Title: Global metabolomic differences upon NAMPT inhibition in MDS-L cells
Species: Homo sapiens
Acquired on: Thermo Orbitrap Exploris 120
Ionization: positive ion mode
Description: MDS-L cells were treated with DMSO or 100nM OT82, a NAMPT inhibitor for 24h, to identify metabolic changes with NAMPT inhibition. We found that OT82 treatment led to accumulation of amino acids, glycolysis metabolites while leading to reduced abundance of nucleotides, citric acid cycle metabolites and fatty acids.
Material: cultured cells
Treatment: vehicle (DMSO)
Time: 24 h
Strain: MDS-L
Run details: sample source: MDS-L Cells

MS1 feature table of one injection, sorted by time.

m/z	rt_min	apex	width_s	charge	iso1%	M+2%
86.097	4.35	3.5e4	1	-	-	-
108.023	4.35	4.2e4	3	-	-	-
318.792	4.35	4.0e4	4	-	-	-
207.985	4.35	3.7e4	3	-	-	-
314.850	4.35	3.5e4	2	-	-	-
288.893	4.35	3.4e4	4	-	-	-
120.027	4.35	3.0e4	2	-	-	-
190.979	4.36	4.0e4	3	-	-	-
317.900	4.36	3.5e4	3	-	-	-
70.013	4.36	2.3e5	5	-	-	-
133.975	4.36	1.1e5	3	-	-	-
152.071	4.36	4.0e4	7	-	-	-
139.003	4.36	3.3e4	8	-	-	-
113.519	4.36	2.8e4	2	-	-	-
326.920	4.37	3.6e4	4	-	-	-
142.050	4.37	3.3e4	2	-	-	-
100.014	4.37	2.5e5	5	-	-	-
143.959	4.37	9.3e4	2	-	-	-
101.012	4.37	8.4e4	2	-	-	-
78.500	4.37	5.9e4	1	-	-	-
117.027	4.37	4.7e4	4	-	-	-
160.097	4.37	3.9e4	3	-	-	-
96.011	4.37	3.6e4	5	-	-	-
98.016	4.37	1.4e5	2	-	-	-
71.029	4.37	5.2e4	9	-	-	-
172.993	4.37	4.8e4	9	-	-	-
167.944	4.37	3.7e4	2	-	-	-
87.505	4.37	3.6e4	9	-	-	-
118.029	4.37	3.5e4	3	-	-	-
112.976	4.37	3.1e4	9	-	-	-
74.032	4.37	3.1e4	5	-	-	-
119.086	4.38	4.5e5	4	-	-	-
112.520	4.38	1.8e5	5	-	-	-
109.524	4.38	8.6e4	2	-	-	-
189.980	4.38	3.1e4	5	-	-	-
169.006	4.38	3.3e4	2	-	-	-
94.547	4.39	3.8e4	5	-	-	-
89.003	4.39	3.3e4	9	-	-	-
117.538	4.39	3.2e4	3	-	-	-
114.066	4.39	3.1e4	8	-	-	-
172.152	4.39	3.5e4	6	-	-	-
100.033	4.40	2.9e4	3	-	-	-
119.029	4.40	1.4e5	4	-	-	-
133.975	4.40	9.0e4	3	-	-	-
79.997	4.40	4.7e4	12	-	-	-
172.097	4.40	3.1e4	6	-	-	-
91.009	4.41	5.7e4	6	-	-	-
194.118	4.41	3.5e4	8	-	-	-
98.523	4.41	3.5e4	4	-	-	-
155.987	4.41	3.4e4	6	-	-	-
120.027	4.41	3.0e4	4	-	-	-
96.045	4.41	5.2e4	2	-	-	-
236.957	4.41	3.9e4	5	-	-	-
96.011	4.41	3.6e4	7	-	-	-
86.060	4.41	3.4e4	9	-	-	-
213.946	4.41	3.3e4	2	-	-	-
190.979	4.41	2.8e4	4	-	-	-
129.066	4.42	3.2e4	7	-	-	-
578.926	4.42	2.8e4	6	-	-	-
233.470	4.42	3.9e4	1	-	-	-
100.014	4.42	2.5e5	8	-	-	-
133.975	4.42	9.5e4	14	-	-	-
114.972	4.43	4.1e5	23	-	-	-
275.889	4.43	1.8e5	4	-	-	-
266.884	4.43	1.2e5	2	-	-	-
292.376	4.43	1.2e5	2	-	-	-
185.965	4.43	1.1e5	2	-	-	-
273.892	4.43	1.1e5	4	-	-	-
259.402	4.43	7.9e4	1	-	-	-
101.020	4.43	6.2e4	8	-	-	-
144.938	4.43	6.0e4	1	-	-	-
203.931	4.43	5.6e4	3	-	-	-
213.960	4.43	5.6e4	3	-	-	-
270.910	4.43	4.8e4	2	-	-	-
148.958	4.43	4.8e4	2	-	-	-
231.970	4.43	4.7e4	4	-	-	-
154.475	4.43	4.4e4	5	-	-	-
160.966	4.43	4.1e4	2	-	-	-
195.102	4.43	4.1e4	2	-	-	-
519.139	4.43	3.3e4	14	-	-	-
271.894	4.43	3.1e4	4	-	-	-
108.023	4.43	3.0e4	3	-	-	-
177.477	4.43	2.9e4	1	-	-	-
326.920	4.43	2.8e4	4	-	-	-
127.039	4.43	4.0e5	7	-	-	-
101.012	4.43	9.8e4	4	-	-	-
175.942	4.43	7.4e4	6	-	-	-
134.973	4.43	4.2e4	3	-	-	-
133.927	4.43	4.0e4	12	-	-	-
205.928	4.43	3.8e4	2	-	-	-
69.994	4.43	3.7e4	4	-	-	-
248.901	4.43	3.0e4	9	-	-	-
91.028	4.44	1.6e5	7	-	-	-
143.959	4.44	8.8e4	5	-	-	-
265.886	4.44	4.6e4	3	-	-	-
221.941	4.44	4.1e4	2	-	-	-
119.957	4.44	4.0e4	5	-	-	-
299.889	4.44	3.5e4	4	-	-	-
149.979	4.44	2.9e4	6	-	-	-
231.916	4.44	9.9e4	3	-	-	-
